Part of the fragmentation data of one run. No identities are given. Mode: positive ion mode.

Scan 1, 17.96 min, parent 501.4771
104.1070:5 133.0810:3 161.0812:2 223.9687:4 227.1772:2 273.9333:3 294.1808:2 331.8290:1 382.0045:3 393.0177:3 408.8486:7 408.9067:1 453.2003:1 456.2256:3 456.4810:6 469.1270:1 469.7170:2 470.1044:3 473.0402:2 477.3208:1 486.3125:6 501.4768:100

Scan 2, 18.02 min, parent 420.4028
67.0502:1 108.0805:13 167.0696:3 221.1015:2 268.8476:3 269.2880:1 313.0324:3 341.3478:1 347.2419:1 371.1485:1 374.3464:4 387.9349:4 387.9973:2 388.1872:2 388.8744:2 389.0444:3 393.3235:8 393.4298:1 397.7066:8 402.9102:1 404.1443:4 420.4034:100

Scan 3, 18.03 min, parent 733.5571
184.0738:100 185.0767:22 733.5603:11

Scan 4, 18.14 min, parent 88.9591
56.9425:100 60.9712:32 60.9861:20 71.9298:35 81.9647:37 81.9841:8 82.9598:16

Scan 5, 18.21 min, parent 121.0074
86.9537:6 88.9526:100 88.9682:34 89.0177:6 90.9981:8 91.0333:6 92.8997:7 93.0130:33 102.9985:17 103.0355:11 104.9333:6 107.0265:6 121.0073:79

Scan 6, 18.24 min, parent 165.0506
56.9423:100 56.9653:9 59.0072:16 68.9820:19 70.9808:8 72.9390:10 84.9597:9 86.9536:26 87.0192:9 88.9690:90 100.9319:75 101.9375:8 102.9428:15 102.9721:17 103.0165:19 106.9906:7 117.0298:40 120.9627:10 132.9025:24 132.9807:10 133.0264:13 147.0370:12

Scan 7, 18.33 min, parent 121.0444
77.9414:9 86.9518:9 88.9530:100 89.0172:10 90.9954:5 91.0322:10 92.9018:5 93.0120:16 103.0048:7 103.0379:6 111.9815:11 116.9461:4 121.0463:50

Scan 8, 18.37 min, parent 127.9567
51.9414:31 56.0207:30 81.9493:21 84.9566:16 97.9451:13 102.9783:51 104.9938:12 110.0283:30 113.9241:31 118.9424:11 127.9549:100

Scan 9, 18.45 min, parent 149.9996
84.9594:33 85.9656:5 86.9510:5 87.9615:19 99.9674:6 102.9470:40 103.9554:5 104.9632:18 116.9854:26 117.9708:100 117.9882:47 119.9504:13 119.9865:54 122.0117:5 134.0857:5 149.9980:68

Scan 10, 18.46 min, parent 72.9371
55.0540:100 55.9360:23 56.9654:16 57.0151:4 60.9704:9 72.9368:53

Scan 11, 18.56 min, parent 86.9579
58.9529:9 68.9827:3 84.9583:11 86.9612:100

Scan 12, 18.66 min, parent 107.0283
59.0075:100 70.9558:8 74.9311:35 75.0025:72 76.9977:10 77.0162:31 82.9615:10 84.9595:10 88.9517:10 89.0168:4 107.0281:8

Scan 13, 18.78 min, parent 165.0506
55.9351:13 56.9430:24 60.9872:5 68.9806:11 74.9539:9 84.9610:9 86.9540:25 88.9128:9 88.9688:100 98.9567:9 100.9329:74 101.0113:7 101.9382:12 102.9452:13 102.9707:15 103.0146:14 116.9938:9 117.0301:12 119.9704:6 132.9031:20 133.0241:12 147.0031:9

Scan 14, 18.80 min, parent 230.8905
84.9597:100 124.9407:8 134.8925:6 138.9659:10 141.0203:5 150.9616:11 152.9122:17 154.9491:5 156.8904:66 180.8749:5 180.9217:8 180.9717:13 182.9372:24 198.9045:9 198.9397:37 198.9784:5 212.8802:6 212.9962:10

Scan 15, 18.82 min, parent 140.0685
53.0002:2 77.9666:1 94.9547:3 106.9582:2 116.9581:12 122.0454:6 123.0025:6 123.9479:5 140.0687:100

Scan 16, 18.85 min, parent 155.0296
75.0009:6 95.0083:9 122.9291:16 123.0033:100 124.9639:12 136.9321:14 137.0211:6 155.0304:54

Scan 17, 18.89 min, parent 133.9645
87.9602:9 89.9709:12 101.0094:15 102.0099:100 103.0062:4 133.9617:34

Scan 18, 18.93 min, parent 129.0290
56.9424:100 56.9929:10 58.9611:15 68.9824:31 72.9371:17 74.9306:8 77.9426:15 79.0140:15 83.0107:13 84.9595:64 97.0040:62 100.9320:33

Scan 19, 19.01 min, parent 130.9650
84.9600:100 100.9299:6 130.9656:38

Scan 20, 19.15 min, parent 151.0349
56.9420:10 60.9871:23 64.9501:9 68.9819:7 73.0012:8 84.9591:12 86.9580:9 88.9686:9 88.9985:66 90.9003:7 92.9462:13 95.0169:8 100.9325:16 103.0144:100 114.9568:8 118.9204:21 119.0100:12 120.0107:9 122.9515:13 122.9705:10 123.9569:14 133.0255:31

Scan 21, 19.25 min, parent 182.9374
84.9593:4 86.9568:4 108.9907:10 118.9169:21 125.9154:4 132.8982:7 136.9333:92 136.9823:31 147.0402:4 153.9676:5 154.9756:19 164.9284:14 164.9551:17 164.9715:53 165.0498:8 166.9255:12 169.8831:8 173.9227:10 182.9395:100

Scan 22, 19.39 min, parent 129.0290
55.9340:5 56.9425:82 65.9815:6 68.9817:18 76.9282:6 77.0001:5 79.0144:17 83.0075:6 84.9601:42 85.0143:6 85.0245:5 92.9495:5 95.0073:4 96.9367:7 97.0046:100 100.9324:11 109.0240:7

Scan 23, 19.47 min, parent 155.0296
84.9606:7 92.9915:8 118.9198:6 122.9260:6 123.0038:100 126.9878:7 131.9532:4 136.9307:58 136.9812:8 137.0176:17 155.0300:44

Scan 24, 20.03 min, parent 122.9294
75.0027:9 77.0001:10 86.9897:12 90.9029:17 90.9794:17 94.9600:4 95.0079:100 104.9270:6 104.9843:12 105.0020:10 122.9305:51

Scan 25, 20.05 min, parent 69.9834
56.5056:100 56.5412:4 69.9802:41

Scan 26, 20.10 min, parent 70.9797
61.4654:22 61.9921:6 70.9811:100

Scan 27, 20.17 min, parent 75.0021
50.9707:14 56.9652:10 60.9882:19 61.0282:23 63.0039:22 75.0022:100

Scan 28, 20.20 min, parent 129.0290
56.9631:5 74.9525:7 76.9970:5 84.9604:45 85.0137:5 85.0236:6 92.9486:5 96.9383:7 97.0026:7 100.9011:5 100.9324:100 100.9528:16 102.0174:5 109.9539:9 110.9526:9 112.9417:5 119.9217:6 119.9615:4 129.0307:93

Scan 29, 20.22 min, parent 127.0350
64.9966:3 69.0330:3 70.9792:8 76.9973:7 84.9598:4 94.9622:2 95.0068:16 108.9124:7 108.9537:3 108.9904:4 109.0233:42 109.0467:4 117.9463:3 127.0370:100

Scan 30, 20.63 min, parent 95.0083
58.9712:6 75.0048:2 76.9609:4 76.9974:7 92.9946:15 95.0079:100

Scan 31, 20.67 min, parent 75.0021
56.9417:9 62.9839:13 65.9741:25 69.9888:6 75.0011:100

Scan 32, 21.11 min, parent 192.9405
56.9419:6 56.9633:10 74.9525:6 84.9606:100 100.9919:7 126.9680:6 128.9660:8 135.0422:7 146.9354:6 146.9529:4 147.9088:8 156.9318:13 156.9666:8 158.8938:11 160.9818:6 169.9114:13 174.9722:9 175.8898:6 180.9232:8

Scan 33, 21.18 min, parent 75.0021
56.9649:8 60.9839:5 70.8438:3 75.0023:100

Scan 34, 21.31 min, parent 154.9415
84.9607:12 90.9757:5 110.9918:5 122.9293:19 123.0028:50 136.9314:100 136.9841:13 137.0198:17 154.9431:15

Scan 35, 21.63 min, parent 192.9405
68.9824:20 84.9601:100 86.9928:6 96.9395:9 128.9420:4 128.9694:11 130.9584:7 132.8987:15 139.9319:15 146.9353:8 147.9083:5 156.9534:7 156.9810:12 160.9806:11 192.9391:18

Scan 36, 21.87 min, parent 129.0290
56.9423:100 56.9641:12 59.0486:4 68.9830:18 72.9358:6 74.9318:6 76.9971:21 83.0097:17 84.9598:34 85.0122:11 85.0212:8 92.9428:5 96.9430:5 97.0047:15 100.9301:21 100.9520:8

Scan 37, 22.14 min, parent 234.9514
84.9596:15 85.9649:10 100.9885:14 136.9335:7 160.9010:39 160.9265:5 169.9371:6 170.9347:7 172.9508:11 186.9470:30 188.9429:25 189.0438:16 198.9341:100 198.9730:10 206.9381:40 216.9063:23 216.9424:71 217.9398:29 218.0983:6

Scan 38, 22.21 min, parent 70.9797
50.0016:15 70.9808:100

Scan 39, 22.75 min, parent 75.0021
56.9401:5 56.9635:31 57.1465:4 65.9868:31 66.0309:2 66.2009:3 68.3852:5 75.0020:100

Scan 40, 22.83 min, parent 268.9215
84.9603:40 134.9754:10 177.0384:28 182.9385:24 194.9110:11 200.9297:20 204.9047:72 205.1658:18 206.8933:5 207.8898:17 209.8934:12 211.9859:12 214.9077:8 214.9338:13 214.9440:12 218.8435:17 218.9350:21 222.9181:54 232.9039:17 232.9551:54 250.9132:100 251.0226:10

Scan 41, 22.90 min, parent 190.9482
84.9604:19 97.9457:4 98.9865:4 100.9919:5 106.9525:6 122.9496:5 124.9657:20 128.9446:27 136.9331:11 140.9590:9 142.9231:7 144.9362:4 147.9306:6 154.9755:100 158.9716:8 160.9371:4 172.9347:45 172.9843:15

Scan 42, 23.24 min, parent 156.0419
69.0788:10 78.9833:34 79.0910:4 84.9576:100 84.9879:6 89.9666:73 112.0474:36 114.9634:43 115.0066:6 119.9511:89 123.0039:34 128.9188:35 128.9604:34 146.9144:30 146.9307:9 156.0446:38

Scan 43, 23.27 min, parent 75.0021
56.9657:13 65.9850:15 75.0022:100

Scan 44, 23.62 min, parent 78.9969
56.9891:5 60.9871:38 76.9971:2 78.9969:100

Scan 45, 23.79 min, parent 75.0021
60.0027:2 61.2582:2 65.9777:29 65.9956:22 75.0030:100

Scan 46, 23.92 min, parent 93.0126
56.9643:12 60.9863:88 62.9879:8 64.9704:5 74.9312:6 75.0033:100

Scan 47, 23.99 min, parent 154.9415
64.9973:8 108.9870:10 110.9771:4 122.9821:6 123.0032:100 124.9640:8 136.9313:85 136.9789:15 137.0201:13 154.9444:20

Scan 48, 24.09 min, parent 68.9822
58.5048:26 59.4682:100 59.4896:7

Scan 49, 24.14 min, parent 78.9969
60.9860:28 76.9964:6 78.9964:100

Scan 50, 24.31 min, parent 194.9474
84.9605:100 109.0252:7 121.0059:7 130.9096:9 138.9634:4 147.0204:7 149.9215:6 150.9624:15 158.9502:12 158.9693:10 162.9365:5 166.9581:12 175.0534:4 176.9260:4 176.9613:14 194.9467:7

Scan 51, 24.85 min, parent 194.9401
58.0637:35 84.9605:100 104.9626:24 109.0280:11 130.9661:20 138.9677:6 140.9601:6 148.9568:15 148.9984:12 150.9648:42 158.9525:11 163.1295:6 166.9553:25 176.9244:12 176.9668:5

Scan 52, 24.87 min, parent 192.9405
128.9680:4 146.9374:15 146.9744:14 160.9664:5 160.9821:13 164.9767:10 174.9248:17 174.9694:20 175.0252:10 176.9193:1 178.9562:9 192.9411:100

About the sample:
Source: Mus musculus
Acquired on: 6545 Q-TOF LC/MS
Study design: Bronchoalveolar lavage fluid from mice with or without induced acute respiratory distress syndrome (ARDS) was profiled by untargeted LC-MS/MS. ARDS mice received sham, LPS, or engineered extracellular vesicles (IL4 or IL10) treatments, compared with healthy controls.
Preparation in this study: BALF extracted with chloroform-methanol-water (1:3:1); Agilent 6545 Q-TOF, Poroshell 120 SB-C18 reversed-phase column, positive ESI mode, MS1 threshold 1E4, MS2 1E3.
Extract: chloroform-methanol-water (1:3:1)
Latitude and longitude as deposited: 40.00 N, 83.02 W
Treatment: ARDS, engineered EVs (IL4)
Material: bronchoalveolar lavage fluid
Health: ARDS
Data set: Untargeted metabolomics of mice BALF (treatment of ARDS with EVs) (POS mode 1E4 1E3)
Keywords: BALF, Mouse, ARDS, lung inflammation, Extracellular vesicles
